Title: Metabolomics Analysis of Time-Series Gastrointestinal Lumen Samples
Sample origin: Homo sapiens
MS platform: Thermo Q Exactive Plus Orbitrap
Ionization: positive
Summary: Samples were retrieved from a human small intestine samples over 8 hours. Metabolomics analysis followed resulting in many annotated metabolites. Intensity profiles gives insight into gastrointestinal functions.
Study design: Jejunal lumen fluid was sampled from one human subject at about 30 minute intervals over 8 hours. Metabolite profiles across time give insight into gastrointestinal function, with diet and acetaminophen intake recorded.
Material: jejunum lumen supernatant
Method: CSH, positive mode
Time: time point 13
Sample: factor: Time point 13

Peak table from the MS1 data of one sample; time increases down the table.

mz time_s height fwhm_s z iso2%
729.6462 689 2.3e5 6 - -
490.8717 689 1.5e5 8 - -
666.8380 689 1.2e5 5 - -
472.9039 690 6.7e5 188 - -
743.6135 690 4.2e5 6 - -
744.8543 690 2.2e5 25 - -
1435.2968 690 1.3e5 3 - -
181.1706 690 1.3e5 2 - -
160.0150 690 1.7e5 5 - -
1117.9177 690 1.4e5 5 - -
469.3307 691 1.6e5 2 - -
598.8504 692 3.4e5 158 - -
158.0203 692 1.2e5 11 - -
284.9114 692 1.5e5 8 - -
1382.2718 692 1.3e5 4 1 -
214.0645 694 1.6e5 2 - -
214.0327 694 8.4e5 17 1 -
180.1027 694 1.2e5 5 - -
139.1235 695 8.0e5 7 - -
214.0679 695 2.2e5 6 - -
214.0602 696 1.3e5 2 - -
170.1182 696 1.4e5 2 - -
214.1493 697 8.2e5 4 1 -
125.1078 697 7.6e5 51 - -
173.0792 697 1.8e5 13 - -
760.8263 697 1.3e5 4 - -
239.2256 697 3.4e5 17 - -
880.8326 697 2.1e5 2 - -
420.8865 698 6.8e5 156 - -
252.0468 698 2.1e5 11 - -
566.8909 698 1.8e5 7 - -
167.1550 698 1.7e5 3 - -
802.8139 698 1.2e5 7 - -
198.1776 698 2.9e5 19 - -
422.8836 698 2.1e5 18 - -
258.1508 698 1.9e5 14 - -
320.2574 699 6.4e5 52 - -
214.1096 699 3.0e5 19 - -
692.8374 699 2.7e5 34 - -
540.8916 699 7.1e5 168 - -
608.8792 699 5.5e5 153 - -
142.0043 699 4.1e5 5 - -
449.3393 699 3.4e5 16 - -
803.5469 699 3.0e5 10 1 -
334.2366 699 1.9e5 16 - -
410.8578 699 1.6e5 6 - -
490.8719 699 1.4e5 5 - -
378.2997 699 1.2e5 6 - -
214.0363 700 6.1e5 4 - -
237.0768 700 1.7e5 24 - -
159.0272 700 1.5e5 4 - -
734.8273 700 1.4e5 3 - -
600.8482 700 1.2e5 7 - -
315.2113 700 2.9e5 42 - -
304.2623 700 1.7e5 9 - -
215.1058 700 1.4e5 14 - -
624.8509 700 1.3e5 5 - -
155.1549 700 1.2e5 6 - -
225.2101 701 5.8e5 27 - -
352.8990 701 5.1e5 209 - -
336.2522 701 3.2e5 23 - -
885.7916 701 3.0e5 4 - -
556.8625 701 2.9e5 41 - -
430.2452 701 2.5e5 15 - -
352.2474 701 1.7e5 8 - -
881.8388 701 1.3e5 6 - -
718.8543 701 1.3e5 4 - -
498.9030 701 3.6e5 97 - -
159.0272 701 1.2e5 4 - -
886.7945 702 1.8e5 3 - -
786.8427 702 1.5e5 9 - -
227.2073 702 1.4e5 8 - -
588.8217 702 1.2e5 6 - -
880.8360 703 2.2e5 5 - -
180.1026 703 1.5e5 7 - -
462.8749 703 1.3e5 4 - -
450.3594 703 3.1e5 44 - -
478.8454 703 1.8e5 5 - -
854.8301 703 1.2e5 5 - -
1119.9332 704 1.5e5 4 - -
194.1182 705 1.4e5 8 - -
372.0482 705 1.3e5 5 - -
214.1095 705 3.1e5 7 - -
415.3910 705 1.3e5 4 - -
481.4003 705 1.2e5 5 - -
1059.0043 705 3.7e5 5 - -
1063.9586 705 2.1e5 3 1 -
366.3747 705 2.1e5 3 - -
746.6321 705 2.1e5 6 - -
1061.0104 705 1.5e5 3 - -
216.9235 706 7.4e5 211 - -
488.8743 706 4.7e5 160 - -
354.8963 706 1.9e5 6 - -
458.4224 706 1.6e5 3 - -
401.3753 706 1.3e5 5 - -
213.2288 706 2.0e5 5 - -
210.0592 706 1.7e5 5 - -
494.4133 707 6.4e5 33 - -
1060.0076 707 3.6e5 4 - -
422.3280 707 1.5e5 7 - -
